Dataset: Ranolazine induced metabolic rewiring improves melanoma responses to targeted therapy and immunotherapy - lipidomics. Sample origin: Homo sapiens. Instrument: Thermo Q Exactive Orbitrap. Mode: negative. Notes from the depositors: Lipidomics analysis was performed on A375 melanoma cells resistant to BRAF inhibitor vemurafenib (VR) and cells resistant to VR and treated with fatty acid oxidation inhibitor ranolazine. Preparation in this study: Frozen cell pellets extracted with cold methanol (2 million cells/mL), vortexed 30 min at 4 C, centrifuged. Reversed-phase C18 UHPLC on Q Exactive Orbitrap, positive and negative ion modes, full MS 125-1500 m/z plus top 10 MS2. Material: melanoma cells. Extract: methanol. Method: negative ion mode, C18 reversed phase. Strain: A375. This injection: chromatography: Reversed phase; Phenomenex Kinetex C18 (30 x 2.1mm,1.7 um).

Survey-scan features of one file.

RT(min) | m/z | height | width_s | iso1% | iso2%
2.54 | 197.0813 | 7.2e4 | 4 | - | -
2.54 | 309.1737 | 7.0e4 | 4 | - | -
2.54 | 383.2438 | 6.8e4 | 5 | - | -
2.54 | 341.3061 | 6.7e4 | 12 | - | -
2.54 | 183.1018 | 6.0e4 | 37 | - | -
2.54 | 293.1790 | 5.9e4 | 5 | - | -
2.54 | 511.4366 | 5.5e4 | 28 | - | -
2.54 | 429.2491 | 5.5e4 | 9 | - | -
2.54 | 487.4002 | 5.3e4 | 12 | - | -
2.54 | 388.4889 | 5.1e4 | 7 | - | -
2.54 | 291.1453 | 4.9e4 | 5 | - | -
2.54 | 355.2490 | 4.6e4 | 6 | - | -
2.54 | 379.3227 | 4.4e4 | 10 | - | -
2.54 | 411.3108 | 4.3e4 | 8 | - | -
2.54 | 437.3640 | 4.3e4 | 7 | - | -
2.54 | 353.1606 | 4.1e4 | 5 | - | -
2.54 | 455.3388 | 3.9e4 | 4 | - | -
2.54 | 168.9885 | 3.6e4 | 4 | - | -
2.54 | 211.0971 | 3.3e4 | 5 | - | -
2.54 | 172.1052 | 2.8e4 | 22 | - | -
2.55 | 597.5103 | 1.2e5 | 3 | - | -
2.55 | 372.2759 | 1.1e5 | 4 | - | -
2.55 | 753.5142 | 9.2e4 | 2 | - | -
2.55 | 467.3744 | 9.0e4 | 5 | - | -
2.55 | 141.0521 | 8.8e4 | 4 | - | -
2.55 | 297.1529 | 8.1e4 | 8 | - | -
2.55 | 202.9868 | 8.0e4 | 5 | - | -
2.55 | 409.3317 | 7.9e4 | 10 | - | -
2.55 | 243.0873 | 6.9e4 | 10 | - | -
2.55 | 178.9718 | 6.1e4 | 3 | - | -
2.55 | 217.0390 | 6.0e4 | 5 | - | -
2.55 | 469.3891 | 5.8e4 | 11 | - | -
2.55 | 413.3269 | 5.3e4 | 12 | - | -
2.55 | 241.2236 | 5.0e4 | 3 | - | -
2.55 | 329.2334 | 4.9e4 | 23 | - | -
2.55 | 354.3093 | 4.3e4 | 6 | - | -
2.55 | 327.2908 | 4.1e4 | 7 | - | -
2.55 | 128.0340 | 3.8e4 | 3 | - | -
2.55 | 325.1656 | 3.6e4 | 6 | - | -
2.55 | 369.1558 | 3.6e4 | 7 | - | -
2.55 | 326.2785 | 3.4e4 | 10 | - | -
2.55 | 189.0396 | 3.3e4 | 5 | - | -
2.56 | 317.1242 | 7.9e4 | 4 | - | -
2.56 | 225.0249 | 7.8e4 | 4 | - | -
2.56 | 145.0496 | 5.1e4 | 5 | - | -
2.56 | 214.1524 | 3.9e4 | 9 | - | -
2.56 | 139.0753 | 3.7e4 | 6 | - | -
2.56 | 167.0704 | 3.3e4 | 5 | - | -
2.56 | 146.0237 | 3.2e4 | 131 | - | -
2.56 | 181.0861 | 3.0e4 | 7 | - | -
2.56 | 407.2651 | 1.6e5 | 21 | - | -
2.56 | 392.2655 | 1.4e5 | 10 | - | -
2.56 | 224.0274 | 9.0e4 | 5 | - | -
2.56 | 187.0604 | 6.2e4 | 6 | - | -
2.56 | 401.1822 | 5.6e4 | 2 | - | -
2.56 | 303.1451 | 5.5e4 | 29 | - | -
2.56 | 225.1491 | 4.9e4 | 4 | - | -
2.56 | 552.2661 | 4.4e4 | 11 | - | -
2.56 | 191.1071 | 3.6e4 | 6 | - | -
2.56 | 127.0000 | 2.8e4 | 3 | - | -
2.57 | 171.0654 | 4.4e4 | 6 | - | -
2.57 | 253.1079 | 3.5e4 | 7 | - | -
2.57 | 162.0187 | 3.5e4 | 10 | - | -
2.58 | 453.3581 | 6.9e4 | 13 | - | -
2.58 | 171.0192 | 4.7e4 | 155 | - | -
2.58 | 195.1384 | 4.0e4 | 14 | - | -
2.58 | 216.0128 | 3.2e4 | 2 | - | -
2.58 | 137.0595 | 3.1e4 | 6 | - | -
2.59 | 353.3059 | 1.2e5 | 12 | - | -
2.59 | 499.3644 | 1.0e5 | 5 | - | -
2.59 | 427.3220 | 7.5e4 | 3 | - | -
2.59 | 405.2235 | 6.4e4 | 4 | - | -
2.59 | 373.1504 | 5.2e4 | 8 | - | -
2.59 | 269.1395 | 5.0e4 | 17 | - | -
2.59 | 250.1447 | 4.8e4 | 9 | - | -
2.59 | 395.3172 | 4.7e4 | 3 | - | -
2.59 | 397.2240 | 4.7e4 | 9 | - | -
2.59 | 499.2547 | 4.3e4 | 3 | - | -
2.59 | 183.1382 | 3.9e4 | 15 | - | -
2.60 | 419.2394 | 1.3e5 | 4 | - | -
2.60 | 353.2102 | 1.0e5 | 4 | - | -
2.60 | 540.1694 | 8.6e4 | 4 | - | -
2.60 | 413.2208 | 8.4e4 | 6 | - | -
2.60 | 431.1941 | 8.1e4 | 9 | - | -
2.60 | 361.2476 | 4.5e4 | 2 | - | -
2.60 | 489.2332 | 3.6e4 | 4 | - | -
2.60 | 385.2952 | 3.5e4 | 6 | - | -
2.60 | 313.1918 | 1.5e5 | 4 | 31 | -
2.60 | 903.4640 | 1.4e5 | 2 | 61 | -
2.60 | 736.8919 | 8.4e4 | 4 | 94 | -
2.60 | 365.1643 | 7.6e4 | 28 | - | -
2.60 | 481.4266 | 7.0e4 | 10 | - | -
2.60 | 515.2862 | 5.6e4 | 3 | - | -
2.60 | 401.2905 | 5.5e4 | 6 | - | -
2.60 | 425.1856 | 4.6e4 | 4 | - | -
2.60 | 408.2682 | 3.8e4 | 2 | - | -
2.60 | 343.2489 | 3.6e4 | 9 | - | -
2.60 | 190.8586 | 3.2e4 | 7 | - | -
2.61 | 509.4213 | 9.1e4 | 12 | - | -
2.61 | 419.2764 | 6.1e4 | 4 | - | -
2.61 | 267.1236 | 4.3e4 | 7 | - | -
2.61 | 427.3423 | 4.1e4 | 6 | - | -
2.61 | 377.2295 | 4.0e4 | 3 | - | -
2.61 | 385.2228 | 3.9e4 | 3 | - | -
2.61 | 385.2590 | 3.9e4 | 4 | - | -
2.61 | 483.3692 | 3.9e4 | 5 | - | -
2.61 | 496.2401 | 3.7e4 | 5 | - | -
2.61 | 333.2291 | 3.4e4 | 3 | - | -
2.61 | 305.2487 | 1.2e5 | 5 | - | -
2.61 | 728.8941 | 9.3e4 | 4 | 95 | -
2.61 | 391.2623 | 6.8e4 | 3 | - | -
2.61 | 367.2854 | 5.5e4 | 12 | - | -
2.61 | 494.2241 | 4.6e4 | 7 | - | -
2.61 | 257.2123 | 4.2e4 | 20 | - | -
2.61 | 508.2392 | 4.0e4 | 6 | - | -
2.62 | 553.4840 | 1.0e5 | 8 | 43 | -
2.62 | 669.4586 | 5.6e4 | 7 | - | -
2.62 | 468.2892 | 5.0e4 | 9 | - | -
2.62 | 315.1891 | 3.9e4 | 3 | - | -
2.62 | 474.2864 | 3.6e4 | 2 | - | -
2.62 | 201.9054 | 3.4e4 | 4 | - | -
2.62 | 537.4887 | 2.6e4 | 2 | - | -
2.63 | 389.3701 | 1.0e5 | 5 | - | -
2.63 | 479.3738 | 7.5e4 | 7 | - | -
2.63 | 501.4161 | 4.8e4 | 4 | - | -
2.63 | 361.1500 | 4.1e4 | 4 | - | -
2.63 | 413.2544 | 3.7e4 | 8 | - | -
2.63 | 282.2447 | 3.4e4 | 5 | - | -
2.63 | 516.2301 | 3.2e4 | 4 | - | -
2.64 | 324.2241 | 3.0e4 | 4 | - | -
2.64 | 390.2678 | 1.5e5 | 8 | - | -
2.64 | 389.2111 | 1.2e5 | 4 | - | -
2.64 | 390.2731 | 1.0e5 | 4 | - | -
2.64 | 159.9778 | 9.0e4 | 28 | - | -
2.64 | 389.3621 | 6.4e4 | 4 | - | -
2.64 | 345.1917 | 6.3e4 | 3 | - | -
2.64 | 367.3217 | 6.1e4 | 19 | - | -
2.64 | 366.2262 | 5.3e4 | 3 | - | -
2.64 | 441.3225 | 5.3e4 | 8 | - | -
2.64 | 539.4319 | 5.2e4 | 6 | - | -
2.64 | 481.3897 | 5.0e4 | 4 | - | -
2.64 | 487.2542 | 4.9e4 | 9 | - | -
2.64 | 145.0495 | 4.8e4 | 9 | - | -
2.64 | 455.2654 | 4.7e4 | 3 | - | -
2.64 | 627.3543 | 4.3e4 | 2 | - | -
2.64 | 231.1233 | 4.2e4 | 3 | - | -
2.64 | 261.0980 | 3.6e4 | 8 | - | -
2.64 | 225.1491 | 2.9e4 | 4 | - | -
2.64 | 319.1758 | 2.8e4 | 5 | - | -
2.64 | 455.3022 | 2.7e4 | 3 | - | -
2.65 | 467.2863 | 1.5e5 | 13 | - | -
2.65 | 363.2882 | 4.9e4 | 2 | - | -
2.65 | 349.2355 | 4.3e4 | 3 | - | -
2.65 | 145.0859 | 3.8e4 | 10 | - | -
2.65 | 556.2617 | 3.7e4 | 4 | - | -
2.65 | 339.1813 | 3.7e4 | 5 | - | -
2.65 | 146.0236 | 3.6e4 | 5 | - | -
2.65 | 567.4994 | 3.5e4 | 7 | - | -
2.65 | 205.6341 | 3.0e4 | 2 | - | -
2.65 | 341.1090 | 3.0e4 | 4 | - | -
2.65 | 529.2654 | 2.8e4 | 4 | - | -
2.66 | 333.1555 | 6.6e4 | 39 | - | -
2.66 | 389.2420 | 6.3e4 | 5 | - | -
2.66 | 389.0801 | 5.2e4 | 7 | - | -
2.66 | 525.4165 | 4.6e4 | 4 | - | -
2.66 | 369.1913 | 3.9e4 | 15 | - | -
2.66 | 289.1656 | 3.4e4 | 5 | - | -
2.66 | 512.2351 | 3.4e4 | 6 | - | -
2.66 | 503.2863 | 3.3e4 | 6 | - | -
2.66 | 233.1545 | 3.2e4 | 6 | - | -
2.66 | 186.1572 | 3.2e4 | 5 | - | -
2.67 | 491.3589 | 1.4e5 | 4 | 34 | -
2.67 | 427.1986 | 5.7e4 | 14 | - | -
2.67 | 534.3556 | 4.2e4 | 2 | - | -
2.68 | 468.2392 | 5.9e4 | 3 | - | -
2.68 | 421.3691 | 4.8e4 | 3 | - | -
2.68 | 427.3070 | 4.6e4 | 8 | - | -
2.68 | 493.3898 | 4.0e4 | 4 | - | -
2.68 | 225.9261 | 3.9e4 | 8 | - | -
2.69 | 243.8991 | 1.4e5 | 5 | - | -
2.69 | 209.9486 | 1.4e5 | 5 | - | -
2.69 | 415.3213 | 7.2e4 | 5 | - | -
2.69 | 245.8945 | 5.9e4 | 8 | - | -
2.69 | 168.0018 | 5.2e4 | 96 | - | -
2.69 | 375.2938 | 5.1e4 | 6 | - | -
2.69 | 462.2569 | 3.8e4 | 2 | - | -
2.69 | 229.1806 | 3.5e4 | 5 | - | -
2.69 | 461.2761 | 3.4e4 | 4 | - | -
2.70 | 381.2289 | 8.2e4 | 4 | - | -
2.70 | 522.2368 | 7.8e4 | 2 | - | -
2.70 | 454.3985 | 4.6e4 | 3 | - | -
2.70 | 523.4367 | 3.7e4 | 4 | - | -
2.70 | 469.2446 | 5.7e4 | 8 | - | -
2.70 | 1123.6750 | 5.1e4 | 3 | - | -
2.70 | 305.1607 | 4.9e4 | 12 | - | -
2.70 | 211.0970 | 4.3e4 | 21 | - | -
2.70 | 195.1021 | 4.1e4 | 26 | - | -
2.70 | 148.0756 | 3.1e4 | 6 | - | -
2.71 | 627.3545 | 1.4e5 | 3 | - | -
2.71 | 357.2800 | 7.3e4 | 4 | - | -
2.71 | 281.0701 | 5.8e4 | 11 | - | -
2.71 | 261.1342 | 4.3e4 | 5 | - | -
2.71 | 477.3580 | 3.8e4 | 2 | - | -
2.72 | 297.0472 | 1.2e5 | 4 | - | -
2.72 | 437.4000 | 9.0e4 | 12 | - | -
2.72 | 257.1758 | 8.0e4 | 38 | - | -
2.72 | 467.4108 | 7.1e4 | 9 | - | -
2.72 | 395.3168 | 6.4e4 | 5 | - | -
2.72 | 189.0397 | 4.7e4 | 4 | - | -
2.72 | 325.1658 | 4.5e4 | 5 | - | -
2.72 | 291.1452 | 4.5e4 | 10 | - | -
2.72 | 231.1236 | 3.8e4 | 5 | - | -
2.72 | 203.0918 | 2.7e4 | 4 | - | -
2.73 | 307.2643 | 1.5e5 | 5 | - | -
2.73 | 377.3067 | 8.4e4 | 3 | - | -
2.73 | 383.3537 | 7.8e4 | 29 | - | -
2.73 | 287.1501 | 7.3e4 | 30 | - | -
2.73 | 418.2133 | 6.6e4 | 6 | - | -
2.73 | 425.4008 | 6.4e4 | 9 | - | -
2.73 | 285.0981 | 6.3e4 | 22 | - | -
2.73 | 271.1552 | 6.3e4 | 26 | - | -
2.73 | 809.5784 | 6.3e4 | 2 | - | -
2.73 | 197.1540 | 6.2e4 | 16 | - | -
2.73 | 441.2857 | 6.2e4 | 7 | - | -
2.73 | 479.4106 | 6.1e4 | 12 | - | -
2.73 | 532.1824 | 5.9e4 | 4 | - | -
2.73 | 529.4477 | 5.5e4 | 17 | - | -
2.73 | 379.2820 | 4.9e4 | 2 | - | -
2.73 | 567.4633 | 4.8e4 | 12 | - | -
2.73 | 326.1878 | 4.8e4 | 7 | - | -
2.73 | 405.2129 | 4.7e4 | 9 | - | -
2.73 | 229.0716 | 4.4e4 | 4 | - | -
2.73 | 397.1873 | 4.2e4 | 5 | - | -
2.73 | 297.1707 | 4.2e4 | 7 | - | -
2.73 | 271.0825 | 4.1e4 | 4 | - | -
2.73 | 284.2596 | 3.8e4 | 2 | - | -
2.73 | 385.2964 | 3.4e4 | 5 | - | -
2.74 | 311.1687 | 1.5e5 | 18 | - | -
2.74 | 400.3065 | 9.3e4 | 4 | - | -
2.74 | 213.0764 | 9.1e4 | 29 | - | -
2.74 | 417.0805 | 9.0e4 | 4 | - | -
2.74 | 493.4272 | 6.7e4 | 11 | - | -
2.74 | 139.0058 | 6.6e4 | 16 | - | -
2.74 | 269.1033 | 5.3e4 | 18 | - | -
2.74 | 529.1826 | 5.3e4 | 8 | - | -
2.74 | 311.1503 | 5.1e4 | 19 | - | -
2.74 | 339.1450 | 4.7e4 | 9 | - | -
2.74 | 315.1088 | 4.7e4 | 12 | - | -
2.74 | 497.4220 | 4.4e4 | 9 | - | -
2.74 | 491.2858 | 4.4e4 | 8 | - | -
2.74 | 455.3749 | 3.9e4 | 15 | - | -
2.74 | 255.1600 | 3.9e4 | 7 | - | -
2.74 | 527.3960 | 3.6e4 | 7 | - | -
2.74 | 357.2656 | 3.3e4 | 5 | - | -
2.75 | 457.2455 | 1.5e5 | 7 | - | -
2.75 | 201.0762 | 7.9e4 | 24 | - | -
2.75 | 515.4310 | 7.6e4 | 11 | - | -
2.75 | 503.1262 | 6.9e4 | 5 | - | -
2.75 | 171.0654 | 6.5e4 | 12 | - | -
2.75 | 361.1870 | 6.0e4 | 21 | - | -
2.75 | 439.3057 | 5.8e4 | 2 | - | -
2.75 | 214.1524 | 5.0e4 | 8 | - | -
2.75 | 379.3224 | 4.3e4 | 7 | - | -
2.75 | 437.3645 | 3.6e4 | 5 | - | -
2.76 | 173.1174 | 7.5e4 | 41 | - | -
2.76 | 157.0495 | 7.5e4 | 12 | - | -
2.76 | 391.1977 | 5.6e4 | 13 | - | -
2.76 | 515.2858 | 5.2e4 | 5 | - | -
2.76 | 329.1245 | 4.8e4 | 29 | - | -
2.76 | 469.3544 | 4.4e4 | 5 | - | -
2.76 | 513.3056 | 3.9e4 | 4 | - | -
2.76 | 441.3580 | 3.4e4 | 5 | - | -
2.76 | 401.1818 | 7.4e4 | 37 | - | -
2.76 | 436.2059 | 7.1e4 | 30 | - | -
2.76 | 671.4169 | 6.3e4 | 2 | - | -
2.76 | 1010.5851 | 5.1e4 | 2 | - | -
2.76 | 395.2435 | 4.9e4 | 7 | - | -
2.76 | 503.2508 | 4.2e4 | 5 | - | -
2.76 | 343.2495 | 3.8e4 | 6 | - | -
2.76 | 341.1244 | 3.8e4 | 4 | - | -
2.76 | 341.1084 | 3.8e4 | 4 | - | -
2.76 | 233.1030 | 3.5e4 | 6 | - | -
2.76 | 345.2280 | 3.4e4 | 4 | - | -
2.77 | 525.2492 | 7.0e4 | 32 | - | -
2.77 | 325.2747 | 3.4e4 | 3 | - | -
2.78 | 551.4681 | 7.7e4 | 30 | - | -
2.78 | 383.2073 | 4.6e4 | 16 | - | -
2.79 | 455.2295 | 6.9e4 | 17 | - | -
2.79 | 209.9486 | 6.6e4 | 6 | - | -
2.79 | 1137.6900 | 5.7e4 | 2 | - | -
2.79 | 417.4221 | 5.7e4 | 3 | - | -
2.79 | 475.2555 | 5.2e4 | 11 | - | -
2.79 | 805.4874 | 5.1e4 | 2 | - | -
2.79 | 429.1071 | 3.9e4 | 5 | - | -
2.80 | 243.8991 | 9.1e4 | 3 | - | -
2.80 | 595.5308 | 8.5e4 | 24 | - | -
2.80 | 965.5161 | 6.9e4 | 4 | - | -
2.80 | 987.4982 | 4.6e4 | 2 | - | -
2.80 | 443.2644 | 3.8e4 | 10 | - | -
2.80 | 609.5460 | 3.7e4 | 4 | - | -
2.80 | 806.5551 | 4.8e4 | 3 | - | -
2.80 | 325.2020 | 4.3e4 | 13 | - | -
2.80 | 333.2801 | 4.1e4 | 4 | - | -
2.80 | 385.1498 | 3.6e4 | 3 | - | -
2.81 | 365.3036 | 1.5e5 | 6 | - | -
2.81 | 1355.2868 | 1.2e5 | 2 | - | -
2.81 | 607.4219 | 8.9e4 | 4 | - | -
2.81 | 447.2718 | 8.6e4 | 5 | - | -
2.81 | 381.2417 | 8.5e4 | 5 | - | -
2.81 | 441.2510 | 7.7e4 | 15 | - | -
2.81 | 495.2633 | 7.6e4 | 3 | - | -
2.81 | 470.7570 | 6.4e4 | 7 | - | -
2.81 | 439.4159 | 5.8e4 | 10 | - | -
2.81 | 841.5030 | 5.7e4 | 3 | - | -
2.81 | 329.1973 | 4.7e4 | 29 | - | -
2.81 | 581.4783 | 4.3e4 | 4 | - | -
2.81 | 225.1492 | 3.4e4 | 5 | - | -
2.81 | 207.1386 | 3.3e4 | 4 | - | -
2.81 | 135.0439 | 3.1e4 | 11 | - | -
2.82 | 817.5042 | 1.0e5 | 2 | - | -
2.82 | 239.0773 | 7.8e4 | 40 | - | -
2.82 | 1253.7476 | 7.2e4 | 2 | - | -
2.82 | 345.1920 | 4.6e4 | 5 | - | -
2.82 | 457.2804 | 4.4e4 | 8 | - | -
2.82 | 529.3905 | 4.3e4 | 3 | - | -
2.82 | 427.1971 | 4.0e4 | 8 | - | -
2.82 | 266.1515 | 3.5e4 | 9 | - | -
2.83 | 867.5152 | 1.3e5 | 7 | - | -
2.83 | 233.1756 | 1.2e5 | 3 | - | -
2.83 | 301.2022 | 7.6e4 | 9 | - | -
2.83 | 203.1284 | 6.6e4 | 3 | - | -
2.83 | 159.1017 | 6.5e4 | 12 | - | -
2.83 | 200.1293 | 6.3e4 | 3 | - | -
2.83 | 215.1284 | 5.9e4 | 42 | - | -
2.83 | 173.0810 | 5.8e4 | 26 | - | -
2.83 | 131.0701 | 5.3e4 | 5 | - | -
2.83 | 145.0859 | 5.1e4 | 10 | - | -
2.83 | 1167.6993 | 4.5e4 | 2 | - | -
2.83 | 333.1924 | 4.4e4 | 10 | - | -
2.83 | 289.1657 | 4.4e4 | 4 | - | -
2.83 | 261.0980 | 4.4e4 | 8 | - | -
2.83 | 169.0973 | 4.2e4 | 6 | - | -
2.83 | 145.0495 | 3.5e4 | 6 | - | -
2.84 | 831.5035 | 7.3e4 | 7 | - | -
2.84 | 667.5887 | 7.2e4 | 2 | - | -
2.84 | 615.3606 | 6.1e4 | 15 | - | -
2.84 | 187.1332 | 5.4e4 | 34 | - | -
2.84 | 303.1086 | 4.8e4 | 22 | - | -
2.84 | 1233.7096 | 4.8e4 | 2 | - | -
2.84 | 313.2019 | 4.7e4 | 22 | - | -
2.84 | 369.2642 | 4.6e4 | 17 | - | -
2.84 | 587.3416 | 4.5e4 | 8 | - | -
2.84 | 253.0568 | 3.6e4 | 4 | - | -
2.84 | 141.0530 | 3.5e4 | 2 | - | -
2.84 | 155.1067 | 3.2e4 | 6 | - | -
2.84 | 369.1552 | 3.2e4 | 6 | - | -
2.85 | 855.5035 | 1.2e5 | 4 | 41 | -
2.85 | 483.2601 | 1.2e5 | 10 | 47 | -
2.85 | 1380.8023 | 9.8e4 | 3 | 74 | -
2.85 | 418.3022 | 6.9e4 | 3 | - | -
2.85 | 565.5204 | 6.9e4 | 25 | - | -
2.85 | 252.0591 | 5.5e4 | 10 | - | -
2.85 | 495.4058 | 5.2e4 | 8 | - | -
2.85 | 401.2551 | 3.9e4 | 7 | - | -
2.85 | 397.1871 | 3.9e4 | 7 | - | -
2.85 | 158.9774 | 3.5e4 | 5 | - | -
2.85 | 417.3765 | 7.2e4 | 3 | - | -
2.85 | 187.0968 | 7.2e4 | 41 | - | -
2.85 | 781.4872 | 4.5e4 | 5 | - | -
2.85 | 617.4195 | 4.3e4 | 5 | - | -
2.85 | 1010.5855 | 4.2e4 | 2 | - | -
2.85 | 225.0249 | 3.9e4 | 6 | - | -
2.85 | 455.2651 | 3.6e4 | 8 | - | -
2.85 | 413.2544 | 3.5e4 | 4 | - | -
2.85 | 515.2858 | 3.2e4 | 4 | - | -
2.85 | 435.2229 | 3.2e4 | 5 | - | -
2.86 | 355.0890 | 1.2e5 | 15 | - | -
2.86 | 706.4665 | 9.5e4 | 3 | - | -
2.86 | 417.4176 | 7.5e4 | 8 | - | -
2.86 | 255.0874 | 5.9e4 | 31 | - | -
2.86 | 286.1661 | 4.7e4 | 4 | - | -
2.86 | 517.2659 | 3.9e4 | 5 | - | -
2.87 | 614.3587 | 1.3e5 | 14 | - | -
2.87 | 1177.7222 | 8.2e4 | 3 | 71 | -
2.87 | 417.2506 | 5.9e4 | 23 | - | -
2.87 | 391.3045 | 4.5e4 | 5 | - | -
2.87 | 769.5026 | 4.2e4 | 3 | - | -
2.87 | 609.5104 | 3.8e4 | 7 | - | -
2.88 | 495.4423 | 1.4e5 | 18 | 35 | -
2.88 | 869.5199 | 1.1e5 | 4 | 47 | -
2.88 | 482.2273 | 9.9e4 | 12 | - | -
2.88 | 755.3472 | 9.3e4 | 3 | - | -
2.88 | 994.5907 | 6.2e4 | 3 | - | -
2.88 | 539.4681 | 4.9e4 | 20 | - | -
2.89 | 335.2961 | 4.7e4 | 3 | - | -
2.89 | 225.1493 | 3.4e4 | 3 | - | -
2.90 | 795.5181 | 1.1e5 | 6 | - | -
2.90 | 806.5565 | 6.7e4 | 7 | - | -
2.90 | 391.3161 | 4.8e4 | 8 | - | -
2.90 | 643.4353 | 4.1e4 | 3 | - | -
